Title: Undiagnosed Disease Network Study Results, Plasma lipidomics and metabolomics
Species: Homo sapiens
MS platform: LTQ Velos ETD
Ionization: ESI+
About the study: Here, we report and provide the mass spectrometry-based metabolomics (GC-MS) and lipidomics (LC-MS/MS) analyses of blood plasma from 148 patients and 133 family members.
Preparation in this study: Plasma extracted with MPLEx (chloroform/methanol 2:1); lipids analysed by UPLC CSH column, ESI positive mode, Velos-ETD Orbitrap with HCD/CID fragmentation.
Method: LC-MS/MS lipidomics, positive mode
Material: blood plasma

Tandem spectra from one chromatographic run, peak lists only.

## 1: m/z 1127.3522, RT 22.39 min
<mass>498.5368 538.2921 623.5967 777.6895 795.9128 811.6304 833.9478 836.4526 842.7628 844.9000 894.9822 965.2941 996.8013 997.5443 1039.1947 1041.0312 1067.7794 1068.8647 1085.3861 1108.8287 1109.9395 1120.9708</mass>
<rel_int>15 11 16 12 18 12 13 20 17 11 12 66 18 11 100 11 30 32 11 26 22 22</rel_int>

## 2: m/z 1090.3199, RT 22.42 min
<mass>264.2795 355.1058 356.1302 357.1138 359.2421 429.0029 430.1513 431.1218 432.0703 503.0750 505.1602 506.1533 507.0477 586.6707 604.6569 928.8215 1039.7955 1040.7233 1041.4178 1055.3792 1057.1359 1073.0519</mass>
<rel_int>13 27 30 37 11 13 12 16 17 12 12 13 11 21 42 17 12 38 100 29 30 32</rel_int>

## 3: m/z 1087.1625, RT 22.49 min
<mass>967.0930 1039.3231 1055.0763 1071.0525</mass>
<rel_int>11 5 91 100</rel_int>

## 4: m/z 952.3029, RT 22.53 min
<mass>237.0738 681.2031 902.3917 903.2701</mass>
<rel_int>14 5 13 100</rel_int>

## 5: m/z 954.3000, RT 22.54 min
<mass>223.0644 237.0800 238.0807 239.0767 311.0992</mass>
<rel_int>5 100 25 18 5</rel_int>

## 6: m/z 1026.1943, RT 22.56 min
<mass>147.0659 149.0454 167.0561 221.0854 225.0442 239.0951 281.0529 299.0621 400.9859 460.9524 461.9522 534.9745 535.9720 594.9398 595.9370 609.9874 654.9077 655.9061 669.9586 728.9259 729.9249 743.9781</mass>
<rel_int>13 93 13 43 13 22 19 13 20 30 18 19 25 30 40 15 15 27 17 42 100 26</rel_int>

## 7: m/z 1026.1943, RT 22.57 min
<mass>906.1712 993.3446 994.2508 1010.2429</mass>
<rel_int>19 12 100 19</rel_int>

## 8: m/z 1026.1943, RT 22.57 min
<mass>147.0660 149.0453 167.0557 221.0852 225.0438 239.0955 281.0515 299.0622 341.0186 344.9778 359.0297 400.9862 418.9982 460.9533 475.0037 534.9716 594.9385 608.9909 654.9053 668.9590 728.9254 742.9777</mass>
<rel_int>17 71 10 44 17 17 19 15 14 9 12 24 10 31 10 36 51 17 31 17 100 22</rel_int>

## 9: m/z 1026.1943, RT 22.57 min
<mass>905.0607 993.1243 1009.0659</mass>
<rel_int>20 100 21</rel_int>

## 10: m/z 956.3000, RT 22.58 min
<mass>163.0606 223.0643 237.0799 238.0806 239.0767 240.0775</mass>
<rel_int>4 5 100 43 51 8</rel_int>

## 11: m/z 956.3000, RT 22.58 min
<mass>237.0964 906.4152 907.3436</mass>
<rel_int>5 16 100</rel_int>

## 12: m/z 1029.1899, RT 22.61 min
<mass>908.2038 996.1525 1012.2264</mass>
<rel_int>15 100 21</rel_int>
